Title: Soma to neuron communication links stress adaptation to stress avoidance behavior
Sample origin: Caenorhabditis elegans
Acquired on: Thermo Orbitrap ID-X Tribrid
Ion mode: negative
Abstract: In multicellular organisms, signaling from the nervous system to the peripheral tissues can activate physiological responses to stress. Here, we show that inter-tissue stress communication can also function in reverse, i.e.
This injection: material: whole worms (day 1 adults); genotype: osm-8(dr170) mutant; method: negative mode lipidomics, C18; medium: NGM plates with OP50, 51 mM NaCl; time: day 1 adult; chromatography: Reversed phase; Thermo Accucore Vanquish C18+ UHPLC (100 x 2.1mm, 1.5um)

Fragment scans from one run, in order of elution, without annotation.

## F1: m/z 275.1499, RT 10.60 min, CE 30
Product m/z, Height
59.0140, 92
68.0110, 29
70.8831, 26
76.0672, 26
99.0455, 46
113.0614, 30
143.0720, 45
146.1917, 26
150.1335, 26
275.1523, 100

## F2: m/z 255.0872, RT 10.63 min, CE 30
Product m/z, Height
87.0084, 100

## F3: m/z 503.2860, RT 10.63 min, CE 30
Product m/z, Height
59.0139, 100
87.0088, 35
99.0446, 25
146.1667, 23

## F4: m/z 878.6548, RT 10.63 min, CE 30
Product m/z, Height
141.0169, 96
168.0432, 9
257.2284, 13
295.2646, 85
301.2178, 100
302.2220, 11
520.3398, 10
722.6166, 32
804.5552, 23
805.5558, 7

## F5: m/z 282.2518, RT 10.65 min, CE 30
Product m/z, Height
55.9159, 7
57.0347, 8
68.0277, 7
282.2522, 100

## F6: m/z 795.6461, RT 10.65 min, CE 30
Product m/z, Height
122.9850, 1
168.0431, 24
721.6111, 15
722.6171, 100

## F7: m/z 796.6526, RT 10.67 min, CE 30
Product m/z, Height
122.9852, 1
168.0431, 23
722.6166, 100
723.6201, 12

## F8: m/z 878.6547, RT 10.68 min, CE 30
Product m/z, Height
141.0168, 100
142.0205, 9
168.0426, 12
257.2272, 8
295.2650, 28
296.2684, 21
301.2162, 36
302.2212, 29
723.6149, 23
805.5615, 14

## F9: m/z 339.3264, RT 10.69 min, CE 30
Product m/z, Height
90.6720, 86
96.7319, 100

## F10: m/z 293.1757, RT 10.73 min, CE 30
Product m/z, Height
161.0041, 37
193.1599, 100
249.1855, 54
293.1794, 62

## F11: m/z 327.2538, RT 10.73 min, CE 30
Product m/z, Height
59.0139, 67
95.9813, 18
113.0604, 21
151.8698, 20
309.2428, 25
327.2571, 100

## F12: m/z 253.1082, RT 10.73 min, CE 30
Product m/z, Height
150.8790, 20
175.1448, 21
178.1330, 19
201.1535, 16
209.1549, 100

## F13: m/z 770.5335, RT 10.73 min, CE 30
Product m/z, Height
281.2487, 100
282.2531, 4
398.8064, 2
418.2811, 3
489.5290, 2
770.5309, 17

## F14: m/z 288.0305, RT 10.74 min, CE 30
Product m/z, Height
59.0138, 100
121.8575, 2
185.9632, 5
203.9729, 12
227.9730, 16
228.9810, 4

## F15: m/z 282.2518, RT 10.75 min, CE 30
Product m/z, Height
97.2433, 6
100.5793, 8
167.6896, 7
282.2523, 100

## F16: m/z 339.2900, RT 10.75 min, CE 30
Product m/z, Height
137.9698, 10
141.0820, 10
335.9787, 9
339.2863, 100

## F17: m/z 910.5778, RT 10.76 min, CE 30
Product m/z, Height
141.0167, 100
177.1749, 12
190.1201, 14
193.2152, 10

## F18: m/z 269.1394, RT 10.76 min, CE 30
Product m/z, Height
104.8740, 39
269.1388, 100

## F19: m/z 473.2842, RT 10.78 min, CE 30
Product m/z, Height
59.0139, 32
87.0086, 9
186.0564, 8
473.2830, 100

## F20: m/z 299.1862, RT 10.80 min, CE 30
Product m/z, Height
59.0141, 61
87.0089, 76
217.0043, 84
250.3118, 29
299.1902, 100

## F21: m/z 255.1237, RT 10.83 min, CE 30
Product m/z, Height
87.0086, 61
255.1234, 100

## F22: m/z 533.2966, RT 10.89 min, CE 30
Product m/z, Height
59.0138, 77
61.9122, 62
77.0295, 71
78.9611, 59
82.9715, 79
87.0090, 70
97.0657, 100
127.0782, 71
158.9759, 66

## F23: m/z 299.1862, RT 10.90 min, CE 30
Product m/z, Height
59.0139, 91
87.0087, 59
113.0610, 35
217.0039, 71
299.1906, 100

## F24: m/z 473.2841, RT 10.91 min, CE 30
Product m/z, Height
59.0139, 36
87.0086, 15
401.8733, 5
473.2827, 100

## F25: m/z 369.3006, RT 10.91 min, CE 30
Product m/z, Height
56.0432, 20
59.0138, 61
87.0093, 31
174.0325, 21
245.0011, 20
369.3051, 100

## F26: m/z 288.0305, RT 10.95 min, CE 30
Product m/z, Height
53.0787, 3
59.0138, 100
180.0292, 3
185.9629, 3
203.9738, 10
227.9731, 15

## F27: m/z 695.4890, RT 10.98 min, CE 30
Product m/z, Height
198.0565, 80
347.3904, 100
396.6660, 87
477.8197, 86

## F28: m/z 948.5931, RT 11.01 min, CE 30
Product m/z, Height
141.0170, 100
141.2737, 5
201.2932, 6
336.0435, 6

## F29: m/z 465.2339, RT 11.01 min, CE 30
Product m/z, Height
59.0139, 100
87.0091, 29
108.0168, 30
145.0644, 30
148.8316, 27
327.3351, 30
386.3931, 31
405.2866, 37

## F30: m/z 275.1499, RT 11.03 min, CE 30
Product m/z, Height
57.0347, 25
59.0139, 93
138.9129, 28
143.0716, 41
275.1526, 100

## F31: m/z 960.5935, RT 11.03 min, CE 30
Product m/z, Height
141.0168, 100
232.6559, 3
301.2176, 4
804.5479, 3

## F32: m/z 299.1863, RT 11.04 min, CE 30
Product m/z, Height
59.0137, 61
87.0091, 38
95.0205, 22
101.1100, 21
113.0613, 32
153.0936, 24
217.0039, 27
217.2435, 27
299.1896, 100

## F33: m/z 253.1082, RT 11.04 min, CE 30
Product m/z, Height
52.9602, 12
171.1041, 17
209.1550, 100

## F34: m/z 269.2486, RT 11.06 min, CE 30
Product m/z, Height
72.9928, 12
269.2492, 100

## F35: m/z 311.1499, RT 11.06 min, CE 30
Product m/z, Height
223.2066, 100

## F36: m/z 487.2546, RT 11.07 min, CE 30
Product m/z, Height
59.0139, 100
75.7132, 30
376.9471, 26
415.2218, 30

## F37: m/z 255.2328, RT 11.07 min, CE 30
Product m/z, Height
87.0086, 1
255.2325, 100

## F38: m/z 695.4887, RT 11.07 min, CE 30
Product m/z, Height
73.8824, 84
144.8512, 81
197.1026, 81
428.2286, 100
585.1428, 84

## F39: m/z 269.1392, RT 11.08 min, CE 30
Product m/z, Height
102.0073, 100

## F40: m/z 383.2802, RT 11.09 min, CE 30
Product m/z, Height
54.1032, 38
59.0140, 67
93.9618, 39
97.8309, 35
383.2778, 100

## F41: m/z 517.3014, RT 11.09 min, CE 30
Product m/z, Height
59.0139, 100
71.9283, 33
73.0297, 37
113.0604, 53
113.8542, 40
194.0750, 38
337.0977, 38

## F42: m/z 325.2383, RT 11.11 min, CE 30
Product m/z, Height
59.9619, 43
281.2119, 100
281.2466, 45
325.2382, 91

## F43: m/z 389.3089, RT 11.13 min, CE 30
Product m/z, Height
59.0138, 100
87.0086, 6
116.0832, 5
329.1615, 9

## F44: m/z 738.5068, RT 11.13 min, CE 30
Product m/z, Height
170.1180, 14
178.8566, 14
209.0973, 14
255.2343, 37
277.2144, 18
281.2505, 20
303.2325, 100

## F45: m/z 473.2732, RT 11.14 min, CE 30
Product m/z, Height
59.0139, 100
99.0445, 27
194.1759, 26
250.2032, 29

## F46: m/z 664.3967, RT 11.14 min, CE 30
Product m/z, Height
359.1845, 100
360.1899, 10
381.8432, 4
391.1743, 5
422.3899, 5
563.3365, 9
569.4053, 4

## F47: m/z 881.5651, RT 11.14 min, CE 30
Product m/z, Height
168.0421, 13
258.2303, 12
295.2649, 47
296.2671, 43
297.2712, 28
301.2173, 60
302.2204, 100
303.2232, 55
304.2263, 15
807.5611, 38

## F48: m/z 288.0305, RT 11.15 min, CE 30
Product m/z, Height
59.0138, 100
59.0843, 2
113.0494, 2
185.9632, 3
191.1068, 2
203.9727, 12
227.9731, 14
228.9811, 6
273.9513, 3

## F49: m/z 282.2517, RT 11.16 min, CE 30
Product m/z, Height
77.1922, 6
142.2474, 8
150.5699, 6
282.2523, 100

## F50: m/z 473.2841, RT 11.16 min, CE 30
Product m/z, Height
59.0139, 21
87.0090, 9
395.1310, 9
417.1434, 9
473.2847, 100

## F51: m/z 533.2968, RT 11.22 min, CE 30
Product m/z, Height
70.9634, 66
96.0696, 60
97.0662, 100
113.0608, 87
203.0249, 65
277.2090, 62

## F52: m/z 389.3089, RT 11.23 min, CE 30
Product m/z, Height
59.0138, 100
87.0091, 7
139.0756, 6

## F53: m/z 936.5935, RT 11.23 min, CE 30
Product m/z, Height
141.0168, 100
201.1413, 7
211.0673, 7
288.3262, 6

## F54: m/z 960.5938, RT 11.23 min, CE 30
Product m/z, Height
125.2583, 15
141.0169, 100
207.4773, 15
894.5391, 17

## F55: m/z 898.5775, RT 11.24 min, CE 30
Product m/z, Height
141.0166, 100
267.2317, 6
438.4593, 8
807.3422, 7

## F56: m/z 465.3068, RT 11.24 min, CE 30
Product m/z, Height
59.0139, 100
405.2893, 28
426.1955, 21

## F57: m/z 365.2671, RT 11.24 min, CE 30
Product m/z, Height
107.6389, 18
110.0888, 17
283.2634, 100

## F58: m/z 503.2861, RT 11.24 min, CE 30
Product m/z, Height
59.0140, 100
112.9857, 60
113.0607, 52
195.8160, 49
239.0569, 43
369.3664, 43
503.2893, 78

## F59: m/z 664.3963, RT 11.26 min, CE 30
Product m/z, Height
359.1849, 100
476.1452, 10
563.3379, 9

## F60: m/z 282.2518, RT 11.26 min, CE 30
Product m/z, Height
88.7958, 7
111.6896, 7
161.1729, 6
164.4169, 6
179.4659, 6
208.0564, 6
282.2517, 100
